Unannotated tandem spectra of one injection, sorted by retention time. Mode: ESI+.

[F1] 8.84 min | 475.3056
475.306:1000|133.087:130|473.347:102|311.291:77|473.233:71|333.188:62|289.162:50|419.219:50

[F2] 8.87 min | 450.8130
369.297:1000|370.302:212|333.186:49|371.300:46|177.111:34

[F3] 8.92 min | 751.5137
751.514:1000

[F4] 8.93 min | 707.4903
707.490:1000

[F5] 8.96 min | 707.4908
707.490:1000|133.086:8

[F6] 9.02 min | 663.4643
663.465:1000|661.416:34

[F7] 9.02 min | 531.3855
531.385:1000|531.496:17

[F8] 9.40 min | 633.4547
633.452:1000

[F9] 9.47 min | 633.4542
633.455:1000

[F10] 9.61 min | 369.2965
369.296:1000|106.087:327|311.292:189|354.334:146

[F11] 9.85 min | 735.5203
735.520:1000

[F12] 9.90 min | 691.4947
691.494:1000|133.083:14

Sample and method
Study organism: Homo sapiens
Instrument: maXis
Health: no asthma
Material: child mattress dust
Project: Mattress Dust
Accession: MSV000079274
